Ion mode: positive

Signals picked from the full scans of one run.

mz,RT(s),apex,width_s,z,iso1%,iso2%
644.612,968,5.3e1,4,-,-,-
565.547,968,4.8e1,38,-,-,-
619.583,968,4.1e1,8,-,-,-
690.677,968,4.1e1,6,-,-,-
645.609,968,3.9e1,12,-,-,-
665.657,968,3.9e1,4,-,-,-
702.684,968,3.7e1,6,-,-,-
525.522,968,3.1e1,5,-,-,-
528.550,968,2.3e1,3,-,-,-
590.570,969,7.3e1,5,-,-,-
665.673,969,3.8e1,6,-,-,-
686.652,969,3.8e1,2,-,-,-
575.531,969,3.3e1,25,-,-,-
709.448,969,3.3e1,8,-,-,-
496.492,969,2.5e1,5,-,-,-
558.508,969,2.4e1,6,-,-,-
938.603,969,2.1e1,5,-,-,-
484.475,969,2.0e1,3,-,-,-
552.551,969,7.2e1,4,-,-,-
624.631,969,6.1e1,38,1,46,-
569.587,969,4.0e1,4,-,-,-
631.588,969,3.6e1,5,-,-,-
637.643,969,3.5e1,6,-,-,-
623.633,969,3.3e1,6,-,-,-
182.964,969,2.2e1,11,-,-,-
648.640,970,6.8e1,2,-,-,-
638.645,970,5.8e1,14,-,-,-
660.637,970,5.3e1,14,-,-,-
358.310,970,4.6e1,4,-,-,-
184.983,970,4.6e1,13,-,-,-
690.686,970,3.9e1,5,-,-,-
522.501,970,3.9e1,6,-,-,-
617.421,970,3.6e1,4,-,-,-
589.550,970,3.4e1,10,-,-,-
659.624,970,3.4e1,9,-,-,-
615.398,970,3.2e1,4,-,-,-
650.653,970,6.7e1,29,-,-,-
250.180,970,6.5e1,5,-,-,-
548.509,970,6.0e1,5,-,-,-
311.312,970,5.6e1,5,-,-,-
635.619,970,4.1e1,4,-,-,-
656.606,970,3.2e1,2,-,-,-
498.494,970,3.0e1,7,-,-,-
532.485,970,2.5e1,4,-,-,-
482.475,970,2.4e1,5,-,-,-
703.700,970,2.3e1,6,-,-,-
238.214,970,2.0e1,3,-,-,-
268.230,971,6.1e1,3,-,-,-
301.290,971,5.1e1,4,-,-,-
635.629,971,4.4e1,5,-,-,-
671.630,971,3.7e1,10,-,-,-
720.718,971,3.0e1,6,-,-,-
706.712,971,2.7e1,3,-,-,-
712.659,971,2.3e1,5,-,-,-
158.965,971,2.3e1,4,-,-,-
584.507,971,2.3e1,6,-,-,-
254.244,971,2.2e1,4,-,-,-
744.736,971,1.8e1,4,-,-,-
646.616,971,6.1e1,11,-,-,-
692.696,971,4.7e1,3,-,-,-
577.538,971,3.5e1,6,-,-,-
682.622,971,3.4e1,9,-,-,-
696.650,971,2.7e1,7,-,-,-
636.639,972,7.7e1,31,-,-,-
602.561,972,7.4e1,61,1,52,-
565.537,972,4.1e1,4,-,-,-
615.546,972,3.0e1,3,-,-,-
523.506,972,3.0e1,7,-,-,-
597.610,972,2.6e1,12,-,-,-
182.190,972,2.4e1,15,-,-,-
647.629,972,4.8e1,5,-,-,-
718.719,972,3.8e1,7,-,-,-
631.594,972,3.4e1,2,-,-,-
677.667,972,3.2e1,8,-,-,-
621.447,972,2.7e1,6,-,-,-
514.530,972,2.2e1,9,-,-,-
545.476,972,2.0e1,4,-,-,-
616.578,973,6.3e1,49,1,63,-
567.561,973,4.1e1,9,-,-,-
782.571,973,3.6e1,9,-,-,-
520.480,973,3.1e1,7,-,-,-
728.686,973,2.5e1,9,-,-,-
691.694,973,2.3e1,5,-,-,-
714.685,973,2.1e1,4,-,-,-
664.665,973,6.1e1,15,-,-,-
536.511,973,6.1e1,30,1,51,-
644.607,973,5.1e1,15,-,-,-
666.681,973,4.0e1,4,-,-,-
512.518,973,3.7e1,13,-,-,-
655.602,973,3.0e1,4,-,-,-
427.296,973,2.9e1,4,-,-,-
623.626,974,4.3e1,3,-,-,-
642.581,974,3.7e1,5,-,-,-
549.508,974,3.6e1,4,-,-,-
710.656,974,2.6e1,6,-,-,-
158.962,974,2.1e1,7,-,-,-
471.338,974,1.9e1,5,-,-,-
383.268,974,1.8e1,5,-,-,-
568.571,974,8.5e1,4,-,-,-
604.574,974,8.1e1,18,-,-,-
